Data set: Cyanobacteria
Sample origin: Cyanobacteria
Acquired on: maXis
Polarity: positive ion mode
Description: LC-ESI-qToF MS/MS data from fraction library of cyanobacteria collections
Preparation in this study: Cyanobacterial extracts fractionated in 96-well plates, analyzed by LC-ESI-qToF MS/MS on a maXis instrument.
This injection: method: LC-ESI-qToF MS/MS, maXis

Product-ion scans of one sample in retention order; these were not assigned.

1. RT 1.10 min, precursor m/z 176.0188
m/z | RA [%]
:--- | :---
68.8991 | 6.9
90.9822 | 14.5
97.9931 | 78.8
98.9935 | 17.6
100.0728 | 11.4
101.0007 | 35.5
106.9978 | 100.0
107.9960 | 13.0
108.9932 | 6.7
116.0028 | 30.4
125.0116 | 6.7
128.9498 | 6.4
136.9606 | 6.7
136.9994 | 75.1
137.9980 | 16.9
144.0638 | 6.8
146.0034 | 47.9
147.0033 | 13.6

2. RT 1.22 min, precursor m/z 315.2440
m/z | RA [%]
:--- | :---
149.0270 | 3.5
162.9719 | 43.7
164.9675 | 3.7
166.9949 | 3.5
180.9804 | 7.7
191.1083 | 3.8
206.9615 | 3.8
225.2289 | 3.5
231.1759 | 3.9
233.0711 | 3.5
235.9635 | 3.8
239.9863 | 4.4
240.9861 | 100.0
247.0013 | 5.6
256.1208 | 4.1
258.9952 | 6.3
313.1854 | 4.6
313.2127 | 4.0

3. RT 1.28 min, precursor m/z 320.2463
m/z | RA [%]
:--- | :---
106.9948 | 5.0
137.9967 | 6.7
148.1148 | 5.0
149.9639 | 5.3
162.9717 | 100.0
163.9786 | 9.9
164.9661 | 15.2
166.9670 | 8.5
180.9796 | 25.1
188.9763 | 7.3
199.1089 | 5.5
204.9591 | 6.8
218.8614 | 5.5
240.9864 | 68.5
242.9794 | 9.1
243.1377 | 5.0
244.9668 | 5.3
259.0085 | 7.5

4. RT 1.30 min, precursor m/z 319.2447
m/z | RA [%]
:--- | :---
54.9532 | 7.3
150.0028 | 7.0
162.9720 | 100.0
163.9761 | 13.1
164.9673 | 5.7
177.1188 | 5.7
179.9564 | 5.7
180.9825 | 13.6
182.9807 | 5.7
195.0240 | 5.6
209.9642 | 5.3
217.8790 | 5.8
240.9842 | 78.2
242.9831 | 9.7
258.9985 | 6.5
270.9756 | 6.0
279.0454 | 5.3
317.0460 | 6.6

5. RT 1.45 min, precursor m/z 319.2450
m/z | RA [%]
:--- | :---
162.9717 | 100.0
163.9752 | 4.2
164.9659 | 2.7
165.9696 | 2.7
166.9646 | 2.3
180.9834 | 15.4
240.9873 | 61.7
241.9914 | 7.8
242.9825 | 6.3
259.0002 | 4.0
260.9921 | 2.6

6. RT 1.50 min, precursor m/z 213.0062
m/z | RA [%]
:--- | :---
92.9860 | 2.8
97.9925 | 19.4
100.8735 | 2.6
101.0013 | 4.2
106.9967 | 16.7
116.0048 | 4.7
134.9777 | 5.4
135.0523 | 2.7
136.9995 | 100.0
137.9975 | 10.1
146.0049 | 30.4
147.0023 | 7.5
155.0092 | 2.6
170.0104 | 4.2
176.0060 | 14.6
177.0100 | 3.6
178.0054 | 4.3
196.9464 | 2.5

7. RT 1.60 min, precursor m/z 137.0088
m/z | RA [%]
:--- | :---
90.0029 | 5.5
90.9828 | 5.5
97.9925 | 100.0
98.0904 | 5.6
99.0111 | 6.3
100.0118 | 6.3
105.9759 | 5.4
106.9978 | 53.7
107.9965 | 7.2
108.0141 | 5.4
114.9950 | 5.1
116.0037 | 18.3
116.9347 | 5.0
120.0000 | 6.3
121.0357 | 7.8
130.0096 | 5.9
131.0032 | 5.9
134.9160 | 9.4

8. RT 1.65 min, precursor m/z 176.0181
m/z | RA [%]
:--- | :---
49.9230 | 8.2
90.9818 | 7.6
97.9919 | 48.2
98.9896 | 16.2
100.0722 | 8.3
101.0007 | 28.0
106.9980 | 68.2
107.9956 | 13.5
116.0050 | 36.7
119.9979 | 7.5
136.9993 | 100.0
137.9988 | 13.8
138.9945 | 7.5
145.9043 | 7.7
146.0049 | 70.6
147.0002 | 11.1
147.9999 | 7.5
158.1149 | 13.4

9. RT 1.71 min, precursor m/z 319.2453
m/z | RA [%]
:--- | :---
156.1339 | 6.2
160.1330 | 4.7
162.9714 | 100.0
163.9767 | 10.6
164.9711 | 6.5
165.0491 | 5.4
180.9799 | 16.0
198.9908 | 5.5
221.0485 | 5.9
222.9732 | 6.4
223.0088 | 4.8
240.0686 | 5.3
240.9843 | 54.0
241.9881 | 5.3
242.9901 | 7.2
276.0049 | 6.4
278.9821 | 6.8
279.1085 | 6.1

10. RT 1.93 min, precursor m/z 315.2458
m/z | RA [%]
:--- | :---
146.0050 | 9.1
149.0606 | 7.3
158.9716 | 7.6
162.9722 | 41.2
165.0565 | 8.3
178.9508 | 8.5
178.9961 | 7.4
187.9649 | 9.1
200.9691 | 7.7
205.0270 | 7.7
237.9758 | 7.4
239.9780 | 8.3
240.9868 | 100.0
282.1053 | 7.6
284.0945 | 7.6
310.1234 | 7.9
311.2811 | 8.6
313.2058 | 13.0

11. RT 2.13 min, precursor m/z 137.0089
m/z | RA [%]
:--- | :---
97.9929 | 100.0
98.0943 | 4.1
99.9859 | 4.2
106.9970 | 41.9
107.0790 | 4.2
107.9954 | 3.4
108.0120 | 3.9
108.0326 | 4.7
108.9884 | 3.5
116.0038 | 20.8
116.9261 | 4.6
119.9149 | 4.2
121.0366 | 5.3
121.1035 | 6.2
122.0010 | 4.1
125.0066 | 4.8
134.9183 | 7.7
134.9807 | 4.9

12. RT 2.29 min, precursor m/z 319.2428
m/z | RA [%]
:--- | :---
105.9329 | 6.9
116.9670 | 6.4
134.9761 | 6.0
149.1361 | 8.3
149.9490 | 6.1
162.9723 | 100.0
164.9660 | 8.9
180.0950 | 7.0
180.9827 | 10.5
192.9531 | 6.3
235.0895 | 7.3
240.8740 | 6.4
240.9860 | 41.5
241.9880 | 7.3
242.9827 | 9.1
258.9940 | 9.6
294.8900 | 7.5
301.1433 | 7.2

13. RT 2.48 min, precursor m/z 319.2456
m/z | RA [%]
:--- | :---
123.0762 | 3.5
162.9721 | 94.8
163.9730 | 9.8
164.9722 | 5.8
180.9840 | 18.3
201.1781 | 3.5
201.9693 | 3.5
210.0563 | 3.5
237.9361 | 4.3
238.9626 | 4.7
240.9870 | 100.0
242.9811 | 10.3
257.0767 | 3.9
258.9935 | 4.6
261.0458 | 3.3
278.1016 | 4.1
281.0101 | 3.4
296.9065 | 4.2

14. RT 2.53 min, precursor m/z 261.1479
m/z | RA [%]
:--- | :---
101.9479 | 59.3
105.0682 | 65.1
162.9756 | 54.7
165.1565 | 52.3
175.0403 | 52.3
180.9444 | 57.0
181.0737 | 53.5
183.0452 | 66.3
184.0231 | 95.4
184.0645 | 52.3
184.9881 | 75.6
200.9215 | 54.7
212.1415 | 72.1
219.0952 | 91.9
220.0968 | 100.0
222.0736 | 76.7
259.0801 | 53.5
259.1587 | 59.3

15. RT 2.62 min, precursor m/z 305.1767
m/z | RA [%]
:--- | :---
146.9951 | 42.8
152.9420 | 41.8
154.0912 | 39.6
154.9992 | 47.2
161.0942 | 100.0
167.9715 | 63.7
170.9667 | 45.1
193.1050 | 45.1
197.1111 | 39.6
220.9269 | 41.8
227.0540 | 40.7
227.8885 | 42.8
229.0799 | 51.7
230.9665 | 52.8
242.8734 | 51.7
265.0289 | 45.1
271.1226 | 42.8
282.9785 | 39.6

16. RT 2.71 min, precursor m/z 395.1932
m/z | RA [%]
:--- | :---
153.0488 | 55.9
165.0502 | 44.1
192.0741 | 49.1
205.0751 | 73.4
207.0576 | 53.1
233.0777 | 50.9
251.0887 | 49.1
265.1024 | 39.6
277.1021 | 36.9
291.1181 | 57.7
303.1227 | 69.4
349.1243 | 39.6
350.1241 | 45.0
361.1579 | 75.2
375.1289 | 37.8
376.1459 | 35.1
377.1547 | 78.4
393.1503 | 100.0

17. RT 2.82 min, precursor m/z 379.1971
m/z | RA [%]
:--- | :---
147.0410 | 30.6
149.0632 | 36.7
163.0706 | 36.0
167.0691 | 39.6
185.1175 | 30.9
193.0783 | 34.5
197.0765 | 33.1
263.1186 | 56.0
273.1108 | 36.0
291.1144 | 33.1
300.2747 | 36.0
303.1135 | 34.5
333.1256 | 86.2
335.1485 | 31.6
345.1711 | 40.7
361.1623 | 56.7
362.1696 | 43.3
377.1573 | 100.0

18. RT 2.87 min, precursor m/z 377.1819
m/z | RA [%]
:--- | :---
163.0770 | 38.7
165.0494 | 36.3
179.0648 | 32.0
181.0900 | 34.4
189.0468 | 30.0
205.0817 | 100.0
231.0949 | 35.2
237.0712 | 42.7
261.1077 | 53.0
291.1176 | 30.8
299.0625 | 28.4
316.1674 | 35.6
331.1142 | 47.4
343.1652 | 34.4
345.1672 | 28.9
359.1414 | 34.4
362.1588 | 28.1
375.1386 | 28.9

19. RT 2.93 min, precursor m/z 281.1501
m/z | RA [%]
:--- | :---
105.0640 | 49.4
107.0480 | 97.5
146.0785 | 53.1
147.0899 | 100.0
153.0883 | 43.2
162.9733 | 63.6
165.0581 | 54.9
175.0855 | 71.6
205.0821 | 48.8
205.1264 | 54.9
221.0437 | 47.5
227.0991 | 46.9
233.1181 | 49.4
235.0621 | 52.4
253.1333 | 67.3
263.1596 | 63.6
265.1036 | 50.6
279.1509 | 43.2

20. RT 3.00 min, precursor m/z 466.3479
m/z | RA [%]
:--- | :---
149.0525 | 13.0
187.1038 | 13.6
195.1030 | 18.2
213.1640 | 17.2
265.1522 | 12.8
299.0814 | 12.5
319.2384 | 20.3
333.1646 | 17.8
337.2525 | 30.1
338.2546 | 15.7
387.1825 | 12.8
389.1977 | 14.9
412.2863 | 100.0
413.2856 | 50.4
430.2954 | 64.0
431.2960 | 48.5
448.3016 | 24.9
449.3085 | 25.1

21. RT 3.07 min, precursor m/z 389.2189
m/z | RA [%]
:--- | :---
98.0687 | 27.0
101.0586 | 27.0
121.0642 | 48.0
145.0592 | 45.6
157.0679 | 29.9
247.1324 | 36.3
267.1363 | 34.3
269.2353 | 30.9
285.1425 | 32.3
308.9713 | 27.4
312.9658 | 31.9
335.2298 | 36.8
343.1547 | 43.1
349.1030 | 28.9
369.1824 | 32.3
373.1944 | 87.7
374.2098 | 35.3
387.1780 | 100.0

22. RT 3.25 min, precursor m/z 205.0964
m/z | RA [%]
:--- | :---
107.0472 | 8.4
119.0829 | 13.9
121.1002 | 13.0
125.0938 | 11.4
139.1109 | 29.8
140.1144 | 8.1
143.0837 | 13.2
144.0757 | 10.5
145.1025 | 13.2
157.1190 | 11.2
159.1139 | 15.9
162.9716 | 26.9
165.1254 | 15.0
169.1043 | 11.8
173.0734 | 8.1
175.1060 | 10.1
187.1062 | 14.9
203.1030 | 100.0

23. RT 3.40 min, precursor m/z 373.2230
m/z | RA [%]
:--- | :---
151.1185 | 34.1
190.1008 | 29.2
191.0651 | 75.2
195.1096 | 28.7
229.1185 | 44.6
230.1219 | 46.5
231.0982 | 34.1
232.1019 | 46.5
245.1105 | 39.6
246.1226 | 53.5
268.1424 | 42.6
285.1418 | 48.5
286.1534 | 100.0
289.2162 | 37.1
297.1445 | 34.1
327.1562 | 85.6
355.1871 | 67.8
371.1816 | 97.0

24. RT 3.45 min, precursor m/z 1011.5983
m/z | RA [%]
:--- | :---
243.0569 | 60.2
244.0633 | 95.2
245.0859 | 60.2
277.1402 | 62.1
307.1554 | 89.4
339.1531 | 73.8
345.1669 | 69.0
361.1671 | 80.6
395.1765 | 65.1
411.1699 | 59.2
443.1473 | 67.0
495.2228 | 67.0
513.2364 | 71.9
527.2253 | 58.3
543.6323 | 57.3
579.3060 | 58.3
650.7514 | 57.3
1009.5316 | 100.0

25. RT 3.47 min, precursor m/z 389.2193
m/z | RA [%]
:--- | :---
150.0613 | 5.9
151.0345 | 5.7
191.0660 | 100.0
192.0702 | 11.3
199.0712 | 15.0
205.0803 | 11.5
231.0978 | 55.6
232.1009 | 9.9
245.1133 | 40.9
246.1145 | 6.1
285.1451 | 23.9
313.1753 | 5.0
325.1381 | 15.2
326.1441 | 5.6
343.1493 | 53.0
344.1544 | 7.9
345.1622 | 15.1
355.1857 | 8.8

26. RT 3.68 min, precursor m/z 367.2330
m/z | RA [%]
:--- | :---
147.0451 | 10.8
147.0782 | 12.6
183.0705 | 10.4
191.1091 | 9.8
195.0963 | 18.2
205.1187 | 11.4
207.0974 | 100.0
208.0994 | 20.6
221.1136 | 68.0
233.1651 | 9.9
235.1264 | 10.9
279.1178 | 23.5
289.1749 | 13.4
325.1424 | 12.9
333.2024 | 45.4
334.2062 | 19.2
349.1924 | 11.3
365.1866 | 18.9

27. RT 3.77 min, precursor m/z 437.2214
m/z | RA [%]
:--- | :---
161.0870 | 58.4
163.1116 | 62.5
175.0483 | 61.5
186.0466 | 63.6
189.0475 | 58.4
228.0423 | 81.3
235.1286 | 86.5
277.1338 | 66.7
278.2050 | 55.2
289.1427 | 64.6
323.1830 | 72.9
324.1895 | 86.5
357.2013 | 100.0
406.2263 | 61.5
434.2841 | 60.4
435.2045 | 61.5
435.2264 | 67.7
435.2735 | 72.9

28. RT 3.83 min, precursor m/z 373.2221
m/z | RA [%]
:--- | :---
147.0762 | 14.3
157.1027 | 17.1
181.0150 | 13.8
184.1064 | 14.6
231.0987 | 17.1
246.1193 | 21.5
247.1729 | 15.4
271.1689 | 14.9
275.1213 | 15.1
281.1870 | 14.0
285.0550 | 15.4
287.1244 | 100.0
288.1293 | 17.1
319.2182 | 22.3
356.2477 | 16.0
357.2002 | 39.4
358.2155 | 24.8
371.1857 | 19.6

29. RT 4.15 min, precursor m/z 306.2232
m/z | RA [%]
:--- | :---
97.0661 | 32.2
136.9791 | 23.6
137.0537 | 23.1
149.0949 | 23.1
161.1277 | 25.1
171.1127 | 23.6
175.9816 | 22.1
206.1236 | 100.0
206.9984 | 27.1
209.1171 | 24.1
210.9516 | 23.6
229.7555 | 26.1
243.0320 | 23.6
265.1395 | 26.6
275.2101 | 33.2
289.1357 | 23.1
291.1931 | 24.1
304.1914 | 28.6

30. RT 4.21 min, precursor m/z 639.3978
m/z | RA [%]
:--- | :---
159.1158 | 9.8
177.0867 | 10.5
199.0620 | 9.7
203.1044 | 13.7
244.1419 | 42.8
245.1451 | 13.2
259.0902 | 11.3
306.2015 | 13.2
313.1418 | 19.0
314.1511 | 9.9
331.1869 | 100.0
332.1579 | 10.8
332.1901 | 32.1
347.1247 | 13.5
353.1667 | 13.0
355.1887 | 32.1
356.1853 | 11.0
569.3044 | 10.9

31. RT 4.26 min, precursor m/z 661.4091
m/z | RA [%]
:--- | :---
199.0687 | 7.6
225.0851 | 53.1
265.1152 | 14.5
266.1237 | 7.4
267.1273 | 7.6
273.1763 | 6.7
277.1139 | 9.5
283.1227 | 7.8
307.1321 | 6.8
317.2123 | 7.6
331.1876 | 22.2
335.1595 | 11.2
351.2116 | 8.9
352.2146 | 8.8
353.1695 | 100.0
353.2176 | 7.2
354.1758 | 14.4
355.1870 | 18.0

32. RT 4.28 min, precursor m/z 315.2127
m/z | RA [%]
:--- | :---
96.0882 | 6.3
131.1090 | 6.6
133.0605 | 8.9
134.1083 | 6.3
151.1092 | 6.6
157.0963 | 11.8
161.1001 | 7.1
167.0652 | 6.0
175.1379 | 6.5
182.9916 | 6.6
189.0968 | 6.9
201.1644 | 6.9
203.1878 | 6.0
275.2018 | 12.5
287.2034 | 9.5
297.1790 | 33.2
298.1894 | 6.6
313.1744 | 100.0

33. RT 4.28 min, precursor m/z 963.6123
m/z | RA [%]
:--- | :---
259.0978 | 30.6
271.1009 | 11.2
275.0920 | 8.3
277.1102 | 47.9
289.1092 | 74.2
290.1111 | 16.2
307.1243 | 12.8
329.1414 | 100.0
330.1454 | 20.4
331.1555 | 17.6
347.1507 | 93.3
348.1520 | 20.0
349.1594 | 9.4
509.2571 | 9.6
567.3024 | 12.7
579.2952 | 9.7
655.3492 | 38.3
656.3480 | 16.2

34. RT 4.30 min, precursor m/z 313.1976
m/z | RA [%]
:--- | :---
120.0526 | 69.2
134.0807 | 69.2
138.0506 | 100.0
142.0239 | 78.5
149.0903 | 70.8
151.1068 | 73.8
156.1142 | 89.3
189.0586 | 70.8
203.0955 | 100.0
219.0618 | 100.0
246.1169 | 75.4
246.1669 | 87.7
294.2201 | 75.4
296.1635 | 73.8
297.1802 | 84.6
299.2232 | 72.3
311.1374 | 100.0
311.2216 | 77.0

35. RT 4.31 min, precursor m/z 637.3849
m/z | RA [%]
:--- | :---
203.1022 | 9.7
204.1102 | 3.6
244.1412 | 14.8
245.1457 | 2.5
273.1400 | 2.2
284.1342 | 2.1
285.1446 | 26.8
286.1459 | 5.0
313.1768 | 7.1
314.1830 | 4.0
329.1410 | 5.6
331.1872 | 100.0
332.1898 | 21.3
333.1927 | 2.5
347.1502 | 2.4

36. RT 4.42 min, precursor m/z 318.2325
m/z | RA [%]
:--- | :---
64.0733 | 30.3
98.8587 | 34.8
107.0482 | 27.5
120.0044 | 28.1
121.0971 | 28.1
132.0921 | 29.2
141.0718 | 28.7
142.0830 | 28.1
143.0859 | 28.1
149.1362 | 27.5
157.0979 | 34.3
160.1157 | 45.5
171.1205 | 52.2
184.0915 | 28.7
199.1481 | 27.0
237.1265 | 30.3
299.1946 | 64.1
316.2271 | 100.0

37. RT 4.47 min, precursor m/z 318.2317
m/z | RA [%]
:--- | :---
107.0832 | 16.8
161.0932 | 17.1
178.1214 | 16.5
182.8675 | 16.5
189.1677 | 18.0
190.9320 | 16.5
199.1031 | 17.4
206.0225 | 17.7
209.0497 | 28.1
224.1009 | 16.2
237.1081 | 29.3
249.0729 | 24.7
267.0940 | 16.5
273.1907 | 24.1
275.1973 | 42.7
299.1932 | 37.2
316.2254 | 100.0
316.2836 | 17.1

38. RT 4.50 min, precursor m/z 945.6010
m/z | RA [%]
:--- | :---
209.0470 | 18.2
227.0519 | 16.1
231.0725 | 15.3
249.0786 | 42.5
313.1580 | 13.8
315.1623 | 15.6
329.1403 | 100.0
333.1722 | 20.9
347.1499 | 50.1
351.1421 | 14.0
499.2320 | 16.4
503.2671 | 15.8
539.2614 | 26.7
619.3269 | 19.3
623.3652 | 17.8
624.3622 | 22.3
637.3383 | 60.3
638.3405 | 18.0

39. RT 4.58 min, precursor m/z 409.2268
m/z | RA [%]
:--- | :---
121.0270 | 9.6
153.0532 | 12.8
164.0761 | 11.3
165.0504 | 29.5
173.0909 | 18.3
205.0804 | 50.1
230.1207 | 13.9
245.1102 | 22.7
283.0939 | 23.8
313.1731 | 24.0
314.1798 | 19.3
315.1617 | 12.6
323.1279 | 10.5
329.1383 | 20.3
331.1865 | 100.0
332.1899 | 13.1
333.1714 | 14.3
363.1526 | 10.7

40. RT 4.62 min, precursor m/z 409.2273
m/z | RA [%]
:--- | :---
153.0534 | 20.0
165.0528 | 24.9
169.0130 | 13.4
192.0034 | 9.3
205.0821 | 29.3
213.1196 | 18.5
230.1289 | 9.3
275.1922 | 10.5
282.1312 | 12.8
293.1159 | 17.9
299.1222 | 12.4
313.1756 | 32.4
314.1760 | 11.9
323.1326 | 18.3
331.1860 | 100.0
332.1882 | 25.5
347.1521 | 13.4
363.1592 | 9.2

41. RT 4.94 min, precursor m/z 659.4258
m/z | RA [%]
:--- | :---
179.0329 | 15.4
211.0618 | 32.9
223.0643 | 15.1
229.0728 | 17.5
237.0913 | 15.4
241.0701 | 22.9
261.1148 | 28.2
291.1214 | 40.9
295.0798 | 14.1
331.1568 | 100.0
332.1580 | 27.7
341.2074 | 14.3
347.1276 | 20.8
347.2211 | 13.8
349.1670 | 97.6
350.1680 | 21.6
395.1723 | 16.0
571.3326 | 14.1

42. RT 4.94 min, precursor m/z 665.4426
m/z | RA [%]
:--- | :---
227.0544 | 6.6
229.0803 | 24.8
229.1166 | 9.8
230.0785 | 10.3
257.1082 | 14.5
270.1559 | 15.8
309.1419 | 12.1
310.1492 | 7.4
333.2020 | 13.1
337.1737 | 51.9
338.1743 | 8.1
339.1613 | 10.5
355.1833 | 100.0
356.1876 | 18.7
357.2008 | 86.7
358.2104 | 25.4
359.2128 | 9.9
375.2096 | 6.5

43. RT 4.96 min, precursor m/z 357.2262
m/z | RA [%]
:--- | :---
149.0581 | 8.7
150.0650 | 9.5
159.0757 | 11.4
189.0877 | 8.6
190.0929 | 15.7
215.1031 | 8.2
229.1182 | 48.1
230.1256 | 10.9
231.0970 | 11.2
233.1115 | 8.4
269.1503 | 9.1
270.1590 | 100.0
271.1627 | 16.1
287.1637 | 20.8
311.1645 | 12.0
331.1631 | 7.6
355.1352 | 9.9
355.1822 | 8.3

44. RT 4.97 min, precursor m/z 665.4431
m/z | RA [%]
:--- | :---
229.0806 | 30.4
229.1190 | 13.8
230.0818 | 6.5
257.1074 | 8.1
270.1584 | 7.6
275.1921 | 6.5
309.1407 | 11.8
315.1913 | 6.5
331.1579 | 6.1
333.2025 | 7.8
337.1746 | 28.4
338.1745 | 10.4
355.1333 | 6.4
355.1852 | 79.3
356.1874 | 30.2
357.2030 | 100.0
358.2067 | 16.7
359.2117 | 9.4

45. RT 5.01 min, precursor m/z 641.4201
m/z | RA [%]
:--- | :---
133.0625 | 2.9
206.1258 | 6.8
207.0976 | 19.6
223.1274 | 2.1
247.1288 | 18.2
287.1596 | 10.8
315.1932 | 16.1
316.1957 | 3.0
331.1583 | 2.2
331.1836 | 2.2
333.2033 | 100.0
334.2058 | 15.6
357.2012 | 2.1

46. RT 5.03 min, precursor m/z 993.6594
m/z | RA [%]
:--- | :---
251.0957 | 26.9
269.1037 | 20.9
285.1129 | 41.2
291.1250 | 19.7
303.1230 | 35.0
315.1227 | 89.3
316.1318 | 17.7
331.1562 | 88.9
332.1625 | 20.4
349.1693 | 48.8
355.1559 | 100.0
365.1696 | 18.3
371.1613 | 23.0
373.1674 | 64.1
379.1852 | 29.5
543.2971 | 20.0
664.3721 | 17.2
683.3773 | 17.4

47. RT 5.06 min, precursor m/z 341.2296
m/z | RA [%]
:--- | :---
82.9780 | 22.9
105.0663 | 18.5
127.0067 | 18.1
130.0461 | 26.2
134.1037 | 18.1
159.0800 | 19.2
181.1305 | 21.8
191.1118 | 22.1
240.0566 | 19.2
249.0836 | 17.0
249.1486 | 19.9
261.1106 | 20.3
269.1017 | 17.3
272.1468 | 17.7
273.1096 | 18.1
275.1995 | 22.5
323.1982 | 37.6
339.1945 | 100.0

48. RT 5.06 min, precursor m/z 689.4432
m/z | RA [%]
:--- | :---
229.1142 | 15.6
309.1413 | 13.2
311.1566 | 11.9
312.1780 | 15.4
333.1389 | 20.7
337.1743 | 17.1
339.1880 | 14.4
355.1772 | 13.4
357.2021 | 49.3
361.1739 | 23.0
362.1801 | 11.5
379.1841 | 100.0
380.1853 | 44.9
393.2339 | 12.3
600.2852 | 12.9
601.2986 | 11.7
687.2981 | 31.9
687.3788 | 12.3

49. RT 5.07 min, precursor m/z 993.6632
m/z | RA [%]
:--- | :---
251.0936 | 44.9
303.1229 | 49.2
315.1259 | 64.2
316.1304 | 18.9
331.1560 | 63.7
349.1680 | 48.7
355.1572 | 100.0
356.1555 | 21.2
357.1721 | 20.1
371.1592 | 40.2
373.1686 | 43.0
374.1724 | 17.1
379.1848 | 24.4
647.3512 | 16.2
663.3513 | 17.8
665.3723 | 16.6
681.3655 | 22.8
687.3816 | 24.7

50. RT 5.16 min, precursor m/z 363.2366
m/z | RA [%]
:--- | :---
137.0513 | 26.9
149.1289 | 29.8
153.0284 | 31.6
160.9908 | 28.7
187.0821 | 31.0
187.1448 | 45.6
213.0555 | 36.3
223.1456 | 26.9
235.0378 | 28.7
262.1663 | 31.0
271.1361 | 28.1
275.2052 | 30.4
289.1661 | 35.1
302.2047 | 28.1
309.1292 | 28.1
331.1532 | 63.7
341.1793 | 34.5
361.2299 | 100.0

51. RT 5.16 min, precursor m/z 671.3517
m/z | RA [%]
:--- | :---
205.0501 | 19.4
311.1576 | 13.0
335.2096 | 13.2
336.2492 | 50.8
339.1591 | 21.7
339.2015 | 13.8
341.2083 | 26.7
356.1443 | 16.1
357.2003 | 39.9
358.2097 | 41.9
358.2395 | 14.0
359.2205 | 15.9
360.2189 | 14.3
363.2104 | 100.0
394.1693 | 12.8
583.3021 | 14.0
621.2658 | 13.2
653.3015 | 17.4

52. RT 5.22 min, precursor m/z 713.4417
m/z | RA [%]
:--- | :---
142.0806 | 5.3
192.1164 | 5.9
251.1094 | 6.5
315.1299 | 7.4
330.2902 | 5.2
355.1544 | 9.1
357.2005 | 7.5
358.2071 | 6.0
359.2071 | 5.3
362.1752 | 7.2
363.2121 | 100.0
364.2178 | 18.0
375.2038 | 7.8
375.2460 | 9.3
379.1791 | 14.9
380.1895 | 5.6
418.6989 | 5.2
713.4371 | 15.8

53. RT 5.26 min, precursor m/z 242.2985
m/z | RA [%]
:--- | :---
64.8853 | 41.8
107.0834 | 33.9
128.0655 | 33.1
151.0922 | 43.5
162.9728 | 100.0
171.1156 | 33.9
173.0948 | 41.8
178.0739 | 43.5
192.0892 | 47.8
196.0903 | 48.7
199.0810 | 42.6
203.0461 | 30.4
211.1140 | 32.2
222.0147 | 40.9
223.1757 | 38.3
225.0634 | 56.5
235.0688 | 34.8

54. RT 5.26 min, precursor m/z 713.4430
m/z | RA [%]
:--- | :---
211.0632 | 5.1
252.1170 | 3.6
315.1235 | 7.3
361.1734 | 4.5
363.2127 | 100.0
364.2154 | 24.8
365.2162 | 6.4
371.2169 | 4.4
372.2502 | 3.8
374.1711 | 4.7
375.2127 | 4.5
375.2500 | 15.7
376.2527 | 3.9
377.2566 | 4.2
379.1819 | 14.8
380.1859 | 7.5
711.3843 | 4.5
713.4393 | 6.2

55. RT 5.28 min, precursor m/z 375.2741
m/z | RA [%]
:--- | :---
91.0496 | 47.7
135.1105 | 56.1
137.0572 | 46.7
159.0750 | 46.7
174.8588 | 48.6
242.0869 | 46.7
246.1013 | 60.7
249.0859 | 46.7
265.1074 | 47.7
299.2025 | 58.9
316.9684 | 48.6
317.2200 | 68.2
332.1597 | 54.2
333.1236 | 62.6
333.2519 | 50.5
347.1502 | 53.2
355.1578 | 100.0
356.1594 | 62.6

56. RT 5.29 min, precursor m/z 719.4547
m/z | RA [%]
:--- | :---
145.0666 | 8.1
233.0286 | 8.4
263.1182 | 7.5
286.1521 | 7.2
361.1768 | 8.4
363.2137 | 100.0
364.2161 | 48.8
365.2156 | 23.5
375.2503 | 20.4
376.2495 | 22.2
379.1833 | 75.9
379.2276 | 10.0
380.1861 | 11.4
381.1805 | 11.4
383.2107 | 11.2
385.1914 | 42.4
405.2335 | 9.0
488.2940 | 8.1

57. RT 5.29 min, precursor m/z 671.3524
m/z | RA [%]
:--- | :---
169.1011 | 5.6
206.1143 | 5.4
230.1242 | 7.3
271.1313 | 8.2
272.1303 | 5.0
333.2003 | 7.4
336.2461 | 7.7
339.1866 | 5.4
357.2020 | 13.4
358.2005 | 9.6
363.2125 | 100.0
364.2150 | 20.0
379.1781 | 7.4
593.2728 | 5.8
594.2789 | 4.9
622.2653 | 4.8
653.2939 | 8.5
669.4133 | 7.3

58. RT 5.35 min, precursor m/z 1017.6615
m/z | RA [%]
:--- | :---
195.0300 | 14.5
209.0440 | 27.0
235.0629 | 29.9
253.0717 | 22.2
276.1009 | 21.3
314.1508 | 19.3
331.1567 | 18.9
349.1678 | 17.8
350.1666 | 19.6
355.1563 | 100.0
356.1583 | 22.6
371.1668 | 26.6
373.1656 | 49.7
379.1801 | 20.0
551.2702 | 13.8
665.3718 | 16.0
683.3357 | 16.9
689.3767 | 13.2

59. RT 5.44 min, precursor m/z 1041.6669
m/z | RA [%]
:--- | :---
195.0305 | 24.5
213.0393 | 7.2
217.0889 | 7.4
235.0632 | 32.6
246.0612 | 7.1
253.0703 | 7.2
337.1491 | 10.5
355.1563 | 100.0
356.1635 | 26.7
357.1621 | 8.6
361.1674 | 8.6
371.1590 | 7.8
373.1661 | 59.6
374.1700 | 14.3
379.1789 | 14.4
395.1482 | 8.5
689.3771 | 11.9
705.3679 | 9.6

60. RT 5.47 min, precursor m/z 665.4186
m/z | RA [%]
:--- | :---
179.0623 | 11.1
191.0672 | 39.9
205.0788 | 9.1
213.1239 | 11.0
230.1278 | 8.6
231.0960 | 29.6
315.1994 | 9.0
333.2030 | 32.1
335.2158 | 13.8
339.1951 | 8.8
343.2204 | 20.1
349.1677 | 9.2
355.1636 | 14.7
357.2019 | 100.0
358.2043 | 17.0
359.2083 | 14.2
373.2086 | 9.4
387.7077 | 8.2

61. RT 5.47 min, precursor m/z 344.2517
m/z | RA [%]
:--- | :---
94.9153 | 32.8
108.9594 | 28.1
110.1009 | 28.1
153.0653 | 28.1
155.0803 | 52.6
161.1323 | 28.7
169.0143 | 35.1
169.1035 | 28.7
171.1205 | 28.7
207.1531 | 28.7
227.1396 | 28.7
230.9699 | 29.2
263.1469 | 32.8
265.2010 | 29.2
301.2120 | 43.9
301.6791 | 29.2
332.9396 | 33.3
342.2401 | 100.0

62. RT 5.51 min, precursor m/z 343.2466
m/z | RA [%]
:--- | :---
91.0562 | 44.7
93.0726 | 45.5
94.0716 | 44.7
135.0779 | 44.7
159.1349 | 48.2
174.0934 | 49.1
196.0368 | 43.7
234.1505 | 45.5
242.2877 | 51.8
257.1086 | 48.2
257.1948 | 44.7
267.2044 | 50.9
294.1109 | 47.3
303.0943 | 49.1
312.1858 | 47.3
325.2129 | 100.0
329.1515 | 50.9
341.2023 | 58.0

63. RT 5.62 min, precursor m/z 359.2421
m/z | RA [%]
:--- | :---
151.0365 | 72.4
152.0416 | 15.0
165.0491 | 7.9
192.0722 | 11.2
206.0518 | 7.7
228.1078 | 13.6
229.1152 | 7.6
231.1340 | 39.1
232.1390 | 14.6
235.1331 | 14.1
253.1521 | 14.1
272.1733 | 100.0
273.1735 | 26.5
313.1740 | 82.8
314.1813 | 10.8
339.1949 | 8.2
341.2099 | 17.9
357.2014 | 27.9

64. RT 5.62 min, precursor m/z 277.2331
m/z | RA [%]
:--- | :---
95.0841 | 58.0
131.0830 | 100.0
132.9582 | 38.7
135.1156 | 64.0
137.1305 | 53.3
147.1145 | 54.7
167.0367 | 46.0
175.1451 | 64.7
193.1219 | 40.7
207.1292 | 47.3
209.1526 | 40.7
221.1485 | 78.6
223.1612 | 54.0
236.0490 | 43.3
241.1903 | 48.7
259.2057 | 92.6
261.2234 | 55.3
275.1974 | 43.3

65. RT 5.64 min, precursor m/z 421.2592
m/z | RA [%]
:--- | :---
105.0682 | 50.0
137.1236 | 66.0
146.9857 | 47.9
149.1314 | 46.8
221.0535 | 80.9
221.1123 | 81.9
255.0196 | 49.0
255.1210 | 54.3
260.1336 | 47.9
262.1696 | 51.0
266.9803 | 55.3
269.1407 | 53.2
291.1733 | 61.7
343.2218 | 52.1
346.2122 | 58.5
347.2202 | 50.0
375.1887 | 100.0
401.1268 | 52.1

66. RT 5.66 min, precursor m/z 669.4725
m/z | RA [%]
:--- | :---
135.0755 | 5.8
151.0350 | 14.3
191.0671 | 6.4
206.1259 | 34.6
207.1275 | 11.1
228.1118 | 7.0
247.1277 | 11.2
249.1380 | 4.8
313.1762 | 9.3
317.2077 | 10.6
318.2119 | 7.4
335.2172 | 100.0
336.2193 | 34.9
341.2086 | 10.9
357.1994 | 60.4
358.2060 | 18.4
359.2182 | 42.6
360.2221 | 11.4

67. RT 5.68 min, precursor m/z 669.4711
m/z | RA [%]
:--- | :---
135.0771 | 6.0
151.0336 | 18.5
206.1279 | 31.3
232.1360 | 9.1
247.1284 | 32.4
313.1738 | 8.6
317.2082 | 24.2
335.2167 | 100.0
336.2211 | 15.3
337.2217 | 5.1
339.1902 | 7.2
341.2113 | 11.2
342.2090 | 4.5
357.2024 | 82.3
358.2022 | 24.0
359.2181 | 63.4
360.2229 | 16.7
667.3889 | 4.9

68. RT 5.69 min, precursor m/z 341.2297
m/z | RA [%]
:--- | :---
98.9775 | 31.0
106.0375 | 27.7
107.0462 | 28.3
111.0386 | 26.6
163.0912 | 30.4
167.0033 | 41.3
183.0668 | 31.5
198.9881 | 27.2
226.0859 | 51.1
227.0784 | 26.1
227.1114 | 26.6
243.1252 | 27.2
247.1638 | 41.3
254.1591 | 27.2
271.1722 | 29.9
293.1942 | 29.9
325.2136 | 100.0
339.1852 | 57.1

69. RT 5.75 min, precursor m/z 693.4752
m/z | RA [%]
:--- | :---
187.0225 | 4.3
192.1047 | 4.1
193.0823 | 18.3
229.0744 | 5.5
233.1116 | 11.6
273.1457 | 6.2
339.1925 | 6.8
341.2076 | 17.1
342.2045 | 7.5
357.2008 | 13.8
359.2176 | 100.0
360.2227 | 19.1
363.1915 | 4.5
373.1591 | 4.1
375.1844 | 7.9
379.1824 | 11.2
381.1994 | 29.9
382.2020 | 4.7

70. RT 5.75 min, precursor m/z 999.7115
m/z | RA [%]
:--- | :---
209.0430 | 19.6
211.0658 | 66.9
223.0608 | 18.0
237.0776 | 29.3
251.0971 | 30.9
277.1068 | 27.0
333.1741 | 88.2
334.1783 | 21.4
351.1828 | 69.0
352.1860 | 29.0
357.1720 | 100.0
358.1757 | 27.7
371.1652 | 20.9
375.1835 | 68.6
381.1544 | 24.5
529.2799 | 18.5
531.2994 | 19.6
669.3992 | 29.9

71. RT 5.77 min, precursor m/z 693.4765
m/z | RA [%]
:--- | :---
193.0815 | 27.1
194.0837 | 7.3
215.0606 | 13.0
229.0780 | 16.4
230.1295 | 5.4
232.1388 | 9.4
233.1132 | 16.2
273.1429 | 17.5
341.2097 | 29.8
355.1968 | 5.3
357.1997 | 24.9
358.2102 | 7.5
359.2176 | 100.0
360.2210 | 37.0
363.1891 | 20.2
377.1691 | 6.4
381.2018 | 27.3
383.2234 | 10.9

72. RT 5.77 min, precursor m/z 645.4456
m/z | RA [%]
:--- | :---
175.1075 | 4.0
195.0971 | 5.1
207.0978 | 50.2
208.1015 | 6.5
247.1299 | 13.2
248.1337 | 2.5
317.2069 | 16.3
318.2134 | 4.6
331.1862 | 2.9
333.1674 | 3.8
335.2184 | 100.0
336.2217 | 22.6
337.2202 | 3.5
351.1850 | 2.6

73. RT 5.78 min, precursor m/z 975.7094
m/z | RA [%]
:--- | :---
211.0627 | 51.5
223.0622 | 37.3
229.0758 | 15.6
251.0947 | 23.1
333.1716 | 100.0
334.1739 | 25.5
351.1830 | 52.6
352.1853 | 41.4
357.1979 | 19.5
369.1917 | 20.0
395.1725 | 32.6
505.2787 | 16.3
506.2776 | 14.8
517.2794 | 17.6
627.3877 | 16.0
645.4000 | 18.5
646.3962 | 22.5
663.4119 | 36.6

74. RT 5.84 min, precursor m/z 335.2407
m/z | RA [%]
:--- | :---
91.0520 | 8.7
129.0731 | 5.2
145.0280 | 5.3
149.0584 | 5.1
151.0332 | 6.8
161.1297 | 5.5
187.1121 | 5.3
188.1535 | 5.9
193.0223 | 5.8
207.0971 | 100.0
208.1031 | 9.4
223.0653 | 8.1
247.1277 | 10.9
255.2007 | 5.4
276.2289 | 8.6
283.2022 | 5.3
308.0558 | 6.7
333.1594 | 7.6
